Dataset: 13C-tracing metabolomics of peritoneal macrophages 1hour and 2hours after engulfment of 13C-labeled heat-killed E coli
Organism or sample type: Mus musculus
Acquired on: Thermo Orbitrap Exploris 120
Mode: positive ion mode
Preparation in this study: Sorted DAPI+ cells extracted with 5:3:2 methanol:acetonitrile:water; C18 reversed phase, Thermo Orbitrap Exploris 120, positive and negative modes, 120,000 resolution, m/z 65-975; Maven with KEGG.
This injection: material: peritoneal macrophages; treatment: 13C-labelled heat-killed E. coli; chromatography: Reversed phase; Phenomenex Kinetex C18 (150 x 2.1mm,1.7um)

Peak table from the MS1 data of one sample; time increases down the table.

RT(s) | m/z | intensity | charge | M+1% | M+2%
138 | 542.322 | 9.6e4 | - | - | -
138 | 342.337 | 7.3e4 | - | - | -
138 | 729.563 | 6.1e4 | - | - | -
138 | 560.521 | 4.8e4 | - | - | -
138 | 732.554 | 9.2e5 | - | - | -
138 | 430.389 | 3.1e5 | 1 | 30 | -
138 | 530.324 | 2.7e5 | 1 | 29 | -
138 | 625.335 | 1.7e5 | - | - | -
138 | 288.199 | 1.1e5 | - | - | -
138 | 249.185 | 1.1e5 | - | - | -
138 | 768.492 | 1.1e5 | - | - | -
138 | 204.138 | 1.0e5 | - | - | -
138 | 740.644 | 5.7e4 | - | - | -
138 | 730.576 | 4.9e4 | - | - | -
138 | 853.555 | 4.8e4 | - | - | -
138 | 552.306 | 4.7e4 | - | - | -
138 | 181.988 | 4.6e4 | - | - | -
139 | 112.087 | 8.3e5 | - | - | -
139 | 153.114 | 8.0e5 | 1 | 8 | -
139 | 122.071 | 5.0e5 | - | - | -
139 | 167.129 | 4.7e5 | - | - | -
139 | 138.103 | 3.7e5 | - | - | -
139 | 99.092 | 3.6e5 | - | - | -
139 | 113.108 | 3.5e5 | - | - | -
139 | 114.103 | 3.0e5 | - | - | -
139 | 149.082 | 2.9e5 | - | - | -
139 | 169.145 | 2.8e5 | - | - | -
139 | 140.118 | 2.7e5 | - | - | -
139 | 152.118 | 2.4e5 | - | - | -
139 | 88.076 | 1.8e5 | - | - | -
139 | 109.076 | 1.8e5 | - | - | -
139 | 142.098 | 1.7e5 | - | - | -
139 | 129.066 | 1.6e5 | - | - | -
139 | 101.108 | 1.6e5 | - | - | -
139 | 142.134 | 1.4e5 | - | - | -
139 | 196.156 | 1.4e5 | - | - | -
139 | 72.081 | 1.4e5 | - | - | -
139 | 745.559 | 1.2e5 | - | - | -
139 | 137.082 | 1.1e5 | - | - | -
139 | 148.087 | 1.0e5 | - | - | -
139 | 130.134 | 1.0e5 | - | - | -
139 | 169.108 | 9.4e4 | - | - | -
139 | 117.066 | 8.9e4 | - | - | -
139 | 181.108 | 8.2e4 | - | - | -
139 | 96.056 | 7.9e4 | - | - | -
139 | 156.113 | 7.6e4 | - | - | -
139 | 156.150 | 7.6e4 | - | - | -
139 | 144.113 | 6.8e4 | - | - | -
139 | 115.123 | 6.7e4 | - | - | -
139 | 171.160 | 6.6e4 | - | - | -
139 | 100.063 | 6.3e4 | - | - | -
139 | 108.056 | 5.5e4 | - | - | -
139 | 742.651 | 5.1e4 | - | - | -
139 | 86.097 | 4.8e4 | - | - | -
139 | 551.894 | 2.8e5 | 2 | 65 | -
139 | 112.520 | 1.3e5 | - | - | -
139 | 133.530 | 6.6e4 | - | - | -
139 | 850.555 | 5.2e4 | - | - | -
139 | 549.416 | 4.8e5 | 2 | 59 | -
139 | 816.589 | 4.1e5 | - | - | -
139 | 852.552 | 8.4e4 | - | - | -
140 | 365.136 | 2.4e5 | 1 | 21 | -
140 | 162.104 | 2.0e5 | - | - | -
140 | 110.522 | 1.6e5 | - | - | -
140 | 328.321 | 7.9e4 | - | - | -
140 | 222.171 | 7.0e4 | - | - | -
140 | 384.329 | 4.6e4 | - | - | -
140 | 179.093 | 2.2e5 | - | - | -
140 | 161.082 | 2.0e5 | - | - | -
140 | 206.140 | 1.3e5 | - | - | -
140 | 154.097 | 1.1e5 | - | - | -
140 | 209.154 | 1.1e5 | - | - | -
140 | 210.171 | 8.5e4 | - | - | -
140 | 160.074 | 8.2e4 | - | - | -
140 | 200.093 | 6.6e4 | - | - | -
140 | 219.135 | 6.1e4 | - | - | -
140 | 609.340 | 5.8e4 | - | - | -
140 | 554.372 | 5.1e4 | - | - | -
140 | 189.113 | 5.1e4 | - | - | -
140 | 218.140 | 4.8e4 | - | - | -
140 | 289.237 | 1.5e5 | - | - | -
140 | 475.363 | 5.5e5 | - | - | -
140 | 444.309 | 3.1e5 | - | - | -
140 | 311.219 | 1.7e5 | - | - | -
140 | 334.295 | 1.1e5 | - | - | -
140 | 470.347 | 1.1e5 | - | - | -
140 | 164.118 | 8.8e4 | - | - | -
140 | 660.490 | 7.9e4 | - | - | -
140 | 145.122 | 7.6e4 | - | - | -
140 | 383.204 | 5.5e4 | - | - | -
141 | 421.233 | 8.5e5 | 1 | 20 | -
141 | 454.293 | 3.9e5 | 1 | 22 | -
141 | 473.357 | 2.4e5 | - | - | -
141 | 472.353 | 2.3e5 | - | - | -
141 | 471.350 | 1.2e5 | - | - | -
141 | 497.345 | 1.2e5 | - | - | -
141 | 476.275 | 8.9e4 | - | - | -
141 | 537.536 | 8.3e4 | - | - | -
141 | 576.466 | 6.4e4 | - | - | -
141 | 800.557 | 6.0e4 | - | - | -
141 | 495.339 | 5.2e4 | - | - | -
141 | 283.263 | 5.0e4 | - | - | -
141 | 221.154 | 1.5e5 | - | - | -
141 | 616.463 | 1.3e5 | - | - | -
141 | 360.362 | 8.1e4 | - | - | -
141 | 572.437 | 2.2e5 | 1 | 36 | -
141 | 474.360 | 1.3e5 | - | - | -
141 | 405.261 | 7.0e4 | - | - | -
141 | 577.392 | 6.8e4 | - | - | -
141 | 529.881 | 2.7e5 | 2 | 74 | -
141 | 112.520 | 9.6e4 | - | - | -
141 | 361.235 | 6.4e4 | - | - | -
141 | 738.507 | 5.5e4 | - | - | -
141 | 356.280 | 4.5e4 | - | - | -
142 | 527.403 | 4.0e5 | 2 | 66 | -
142 | 528.411 | 3.4e5 | 1 | 30 | -
142 | 96.068 | 9.7e4 | - | - | -
142 | 533.366 | 7.9e4 | - | - | -
142 | 114.074 | 7.4e4 | - | - | -
142 | 532.358 | 6.7e4 | - | - | -
142 | 121.064 | 5.6e4 | - | - | -
142 | 110.522 | 1.6e5 | - | - | -
142 | 559.518 | 1.3e5 | - | - | -
142 | 484.385 | 4.7e5 | 1 | 26 | -
142 | 489.340 | 1.6e5 | - | - | -
143 | 440.358 | 5.6e5 | 1 | 24 | -
143 | 279.159 | 5.3e5 | 1 | 14 | -
143 | 445.314 | 3.7e5 | 1 | 20 | -
143 | 149.023 | 2.0e5 | - | - | -
143 | 205.086 | 7.2e4 | - | - | -
143 | 558.319 | 6.1e4 | - | - | -
143 | 396.332 | 6.6e5 | 1 | 19 | -
143 | 401.287 | 5.7e5 | 1 | 23 | -
143 | 424.363 | 8.3e4 | - | - | -
143 | 206.167 | 6.3e4 | - | - | -
143 | 793.544 | 5.3e4 | - | - | -
143 | 850.251 | 4.6e4 | 1 | 75 | -
143 | 357.261 | 7.6e5 | 1 | 17 | -
143 | 352.306 | 6.2e5 | 1 | 18 | -
143 | 335.279 | 2.6e5 | 1 | 23 | -
143 | 380.337 | 1.2e5 | - | - | -
143 | 183.160 | 7.8e4 | - | - | -
143 | 129.122 | 7.4e4 | - | - | -
143 | 362.926 | 6.6e4 | - | - | -
143 | 129.102 | 5.8e4 | - | - | -
143 | 87.055 | 5.3e4 | - | - | -
143 | 117.066 | 4.5e4 | - | - | -
143 | 313.235 | 9.6e5 | 1 | 16 | -
143 | 308.280 | 4.1e5 | 1 | 20 | -
143 | 291.253 | 3.7e5 | 1 | 17 | -
143 | 336.311 | 2.1e5 | 1 | 23 | -
143 | 269.209 | 7.7e4 | - | - | -
143 | 773.529 | 7.1e4 | - | - | -
143 | 339.208 | 6.8e4 | - | - | -
143 | 181.988 | 4.9e4 | - | - | -
144 | 505.390 | 3.6e5 | 2 | 56 | -
144 | 478.349 | 6.4e4 | - | - | -
144 | 480.335 | 6.0e4 | - | - | -
144 | 507.867 | 3.1e5 | 2 | 57 | -
144 | 480.309 | 1.5e5 | 1 | 24 | -
144 | 510.345 | 6.5e4 | - | - | -
144 | 456.367 | 6.3e4 | - | - | -
144 | 502.292 | 4.9e4 | - | - | -
144 | 706.585 | 4.7e4 | - | - | -
144 | 112.520 | 1.2e5 | - | - | -
144 | 163.117 | 6.2e4 | - | - | -
144 | 325.227 | 4.9e4 | - | - | -
144 | 338.342 | 6.1e5 | 1 | 26 | -
145 | 112.087 | 7.4e5 | - | - | -
145 | 101.035 | 4.0e5 | - | - | -
145 | 99.092 | 3.7e5 | - | - | -
145 | 181.145 | 2.1e5 | - | - | -
145 | 156.113 | 5.2e4 | - | - | -
145 | 134.071 | 5.2e4 | - | - | -
145 | 207.160 | 4.7e4 | - | - | -
145 | 168.150 | 4.7e4 | - | - | -
145 | 218.140 | 4.6e4 | - | - | -
145 | 284.331 | 1.6e5 | - | - | -
145 | 112.520 | 1.1e5 | - | - | -
145 | 810.558 | 4.5e4 | - | - | -
146 | 283.263 | 6.7e4 | - | - | -
146 | 195.174 | 4.9e4 | - | - | -
146 | 485.854 | 1.9e5 | - | - | -
146 | 766.536 | 9.6e4 | 1 | 53 | -
146 | 488.332 | 5.1e4 | - | - | -
146 | 878.569 | 4.8e4 | - | - | -
146 | 750.544 | 5.2e5 | 1 | 45 | -
146 | 733.558 | 3.9e5 | - | - | -
146 | 790.573 | 3.1e5 | - | - | -
146 | 483.377 | 1.7e5 | 2 | 68 | -
146 | 722.506 | 1.6e5 | 1 | 48 | -
146 | 770.601 | 1.5e5 | - | - | -
146 | 546.356 | 7.2e4 | - | - | -
146 | 140.082 | 5.7e5 | - | - | -
146 | 123.079 | 3.7e5 | - | - | -
146 | 115.050 | 2.3e5 | - | - | -
146 | 678.479 | 1.9e5 | 1 | 38 | -
146 | 110.522 | 1.2e5 | - | - | -
146 | 137.082 | 1.2e5 | - | - | -
146 | 96.068 | 8.9e4 | - | - | -
146 | 121.064 | 6.8e4 | - | - | -
146 | 127.123 | 5.5e4 | - | - | -
146 | 117.066 | 4.8e4 | - | - | -
147 | 486.356 | 9.6e4 | - | - | -
147 | 284.910 | 5.5e4 | - | - | -
147 | 165.077 | 4.6e4 | - | - | -
147 | 634.453 | 1.9e5 | 1 | 40 | -
147 | 639.408 | 5.3e4 | - | - | -
147 | 426.218 | 4.9e4 | - | - | -
147 | 460.280 | 2.5e5 | - | - | -
147 | 191.129 | 6.5e4 | - | - | -
147 | 595.382 | 5.7e4 | - | - | -
147 | 302.215 | 5.0e4 | - | - | -
147 | 182.140 | 4.9e4 | - | - | -
147 | 590.427 | 2.6e5 | 1 | 27 | -
147 | 110.522 | 1.3e5 | - | - | -
147 | 482.262 | 6.5e4 | - | - | -
147 | 183.124 | 4.7e4 | - | - | -
148 | 463.387 | 9.0e4 | - | - | -
148 | 551.356 | 8.0e4 | - | - | -
148 | 441.405 | 7.8e4 | - | - | -
148 | 546.400 | 2.2e5 | 1 | 34 | -
148 | 463.841 | 6.9e4 | - | - | -
148 | 461.283 | 6.4e4 | - | - | -
148 | 301.075 | 5.2e4 | - | - | -
148 | 496.340 | 3.9e5 | 1 | 27 | -
148 | 502.374 | 1.8e5 | 1 | 38 | -
148 | 507.329 | 1.5e5 | - | - | -
148 | 542.427 | 5.6e4 | - | - | -
148 | 766.058 | 5.0e4 | - | - | -
148 | 772.526 | 1.3e5 | - | - | -
148 | 458.348 | 1.3e5 | 1 | 24 | -
148 | 463.303 | 1.3e5 | - | - | -
148 | 518.322 | 1.2e5 | - | - | -
148 | 414.321 | 1.1e5 | - | - | -
148 | 904.693 | 5.2e4 | - | - | -
148 | 712.997 | 4.8e4 | - | - | -
149 | 507.272 | 1.7e5 | - | - | -
149 | 530.348 | 1.5e5 | 1 | 42 | -
149 | 419.277 | 1.2e5 | - | - | -
149 | 502.317 | 1.1e5 | - | - | -
149 | 498.400 | 6.2e4 | - | - | -
149 | 485.290 | 6.0e4 | - | - | -
149 | 190.135 | 1.1e5 | - | - | -
149 | 383.101 | 7.1e4 | - | - | -
149 | 668.971 | 5.9e4 | - | - | -
149 | 572.371 | 5.0e4 | - | - | -
150 | 690.482 | 6.3e4 | - | - | -
150 | 824.539 | 5.7e4 | - | - | -
150 | 110.522 | 8.4e4 | - | - | -
150 | 371.277 | 6.8e4 | - | - | -
150 | 670.947 | 6.4e4 | 2 | 60 | -
150 | 327.251 | 2.2e5 | - | - | -
150 | 668.469 | 8.9e4 | - | - | -
150 | 648.933 | 8.1e4 | - | - | -
150 | 322.295 | 7.8e4 | - | - | -
150 | 445.120 | 7.6e4 | - | - | -
150 | 359.126 | 5.4e4 | - | - | -
150 | 529.383 | 4.8e4 | - | - | -
150 | 464.314 | 5.4e5 | 1 | 29 | 9
150 | 485.113 | 1.4e5 | - | - | -
150 | 463.131 | 1.2e5 | - | - | -
150 | 646.456 | 1.2e5 | 2 | 79 | -
150 | 305.269 | 7.9e4 | - | - | -
150 | 337.144 | 6.8e4 | - | - | -
150 | 480.157 | 6.5e4 | - | - | -
150 | 507.369 | 6.2e4 | - | - | -
150 | 169.108 | 5.3e4 | - | - | -
151 | 624.443 | 1.7e5 | 2 | 68 | -
151 | 165.077 | 7.1e4 | - | - | -
151 | 418.748 | 5.9e4 | - | - | -
151 | 123.092 | 5.0e4 | - | - | -
151 | 860.668 | 4.9e4 | - | - | -
151 | 219.135 | 4.9e4 | - | - | -
151 | 156.113 | 4.7e4 | - | - | -
151 | 379.284 | 4.7e4 | - | - | -
151 | 216.124 | 4.7e4 | - | - | -
151 | 161.082 | 2.5e5 | - | - | -
151 | 486.296 | 1.3e5 | - | - | -
151 | 112.520 | 1.2e5 | - | - | -
151 | 626.920 | 1.1e5 | 2 | 65 | -
151 | 166.134 | 1.1e5 | - | - | -
151 | 167.093 | 1.1e5 | - | - | -
151 | 793.561 | 9.5e4 | - | - | -
151 | 166.097 | 9.3e4 | - | - | -
151 | 189.113 | 7.0e4 | - | - | -
151 | 309.326 | 6.9e4 | - | - | -
151 | 200.093 | 6.2e4 | - | - | -
151 | 781.053 | 5.9e4 | - | - | -
151 | 177.077 | 5.7e4 | - | - | -
151 | 754.537 | 3.2e5 | 1 | 48 | -
151 | 602.429 | 2.1e5 | 2 | 76 | -
151 | 283.224 | 1.3e5 | - | - | -
151 | 604.907 | 1.3e5 | - | - | -
151 | 160.074 | 8.1e4 | - | - | -
151 | 96.068 | 8.0e4 | - | - | -
151 | 485.356 | 7.9e4 | - | - | -
151 | 176.106 | 6.7e4 | - | - | -
151 | 783.070 | 5.7e4 | - | - | -
151 | 133.033 | 4.8e4 | - | - | -
151 | 580.416 | 2.7e5 | 2 | 63 | -
151 | 582.894 | 1.8e5 | 2 | 62 | -
151 | 738.544 | 8.4e4 | - | - | -
151 | 463.343 | 6.6e4 | - | - | -
151 | 218.920 | 5.8e4 | - | - | -
151 | 819.574 | 4.5e4 | - | - | -
152 | 86.953 | 2.5e5 | - | - | -
152 | 805.053 | 9.8e4 | - | - | -
152 | 361.178 | 6.3e4 | - | - | -
152 | 80.948 | 5.9e4 | - | - | -
152 | 605.409 | 9.4e4 | - | - | -
152 | 692.559 | 6.4e4 | - | - | -
152 | 456.405 | 5.6e4 | - | - | -
152 | 182.140 | 5.1e4 | - | - | -
152 | 558.403 | 2.9e5 | 2 | 59 | -
152 | 538.868 | 2.5e5 | 1 | 18 | -
152 | 378.321 | 1.9e5 | - | - | -
152 | 560.881 | 1.7e5 | 2 | 73 | -
152 | 89.395 | 8.4e4 | - | - | -
152 | 563.359 | 7.0e4 | - | - | -
152 | 816.640 | 6.3e4 | - | - | -
152 | 729.562 | 4.8e4 | - | - | -
153 | 770.062 | 6.3e4 | - | - | -
153 | 536.390 | 3.5e5 | 2 | 57 | -
153 | 216.923 | 1.3e5 | - | - | -
153 | 766.058 | 6.0e4 | - | - | -
153 | 519.333 | 4.7e4 | - | - | -
153 | 123.079 | 3.5e5 | - | - | -
153 | 516.855 | 2.5e5 | 2 | 52 | -
153 | 110.522 | 1.2e5 | - | - | -
153 | 514.377 | 3.9e5 | 2 | 51 | -
153 | 872.539 | 1.3e5 | 1 | 61 | -
153 | 497.319 | 6.0e4 | - | - | -
153 | 541.346 | 5.1e4 | - | - | -
154 | 494.841 | 2.3e5 | 2 | 62 | -
154 | 539.370 | 1.4e5 | - | - | -
154 | 544.338 | 7.1e4 | - | - | -
154 | 817.560 | 4.5e4 | - | - | -
154 | 492.364 | 3.3e5 | 2 | 58 | -
154 | 473.330 | 1.1e5 | - | - | -
154 | 553.390 | 9.4e5 | 1 | 32 | 7
154 | 531.408 | 4.6e5 | 1 | 31 | -
154 | 576.466 | 2.0e5 | 1 | 43 | -
154 | 522.356 | 1.7e5 | 1 | 36 | -
154 | 794.062 | 1.0e5 | - | - | -
154 | 448.839 | 7.2e4 | - | - | -
154 | 475.306 | 7.1e4 | - | - | -
154 | 470.351 | 2.3e5 | 2 | 66 | -
155 | 472.828 | 2.1e5 | - | - | -
155 | 72.081 | 1.3e5 | - | - | -
155 | 127.123 | 6.9e4 | - | - | -
155 | 181.108 | 6.1e4 | - | - | -
155 | 787.071 | 5.1e4 | - | - | -
155 | 397.333 | 5.1e4 | - | - | -
155 | 111.092 | 8.8e5 | - | - | -
155 | 101.071 | 8.4e5 | - | - | -
155 | 112.087 | 7.8e5 | - | - | -
155 | 122.071 | 4.5e5 | - | - | -
155 | 99.092 | 3.8e5 | - | - | -
155 | 136.087 | 3.1e5 | - | - | -
155 | 113.107 | 2.7e5 | - | - | -
155 | 202.135 | 2.6e5 | - | - | -
155 | 140.118 | 2.6e5 | - | - | -
155 | 114.103 | 2.2e5 | - | - | -
155 | 95.061 | 2.1e5 | - | - | -
155 | 125.107 | 1.7e5 | - | - | -
155 | 101.108 | 1.7e5 | - | - | -
155 | 70.065 | 1.3e5 | - | - | -
155 | 125.071 | 1.1e5 | - | - | -
155 | 429.261 | 1.1e5 | - | - | -
155 | 294.939 | 1.1e5 | - | - | -
155 | 119.082 | 7.3e4 | - | - | -
155 | 139.123 | 6.8e4 | - | - | -
155 | 117.066 | 5.8e4 | - | - | -
155 | 156.077 | 5.2e4 | - | - | -
155 | 644.495 | 5.0e4 | - | - | -
155 | 86.060 | 4.7e4 | - | - | -
155 | 450.815 | 1.5e5 | 2 | 62 | -
155 | 110.522 | 9.4e4 | - | - | -
155 | 807.069 | 7.2e4 | - | - | -
155 | 798.624 | 6.0e4 | - | - | -
155 | 471.354 | 5.4e4 | - | - | -
155 | 801.555 | 5.0e4 | - | - | -
155 | 176.106 | 4.6e4 | - | - | -
156 | 448.337 | 1.3e5 | - | - | -
156 | 765.054 | 1.0e5 | - | - | -
156 | 600.469 | 8.3e4 | - | - | -
156 | 428.802 | 4.9e4 | - | - | -
156 | 819.573 | 4.7e4 | - | - | -
156 | 110.522 | 1.0e5 | - | - | -
156 | 415.043 | 7.0e4 | - | - | -
156 | 353.121 | 6.9e4 | - | - | -
156 | 556.442 | 1.0e5 | - | - | -
156 | 754.063 | 5.7e4 | - | - | -
157 | 512.416 | 1.2e5 | 1 | 30 | -
157 | 765.557 | 9.5e4 | - | - | -
157 | 407.277 | 7.7e4 | - | - | -
157 | 807.572 | 6.2e4 | - | - | -
157 | 781.054 | 5.5e4 | - | - | -
157 | 404.236 | 5.0e4 | - | - | -
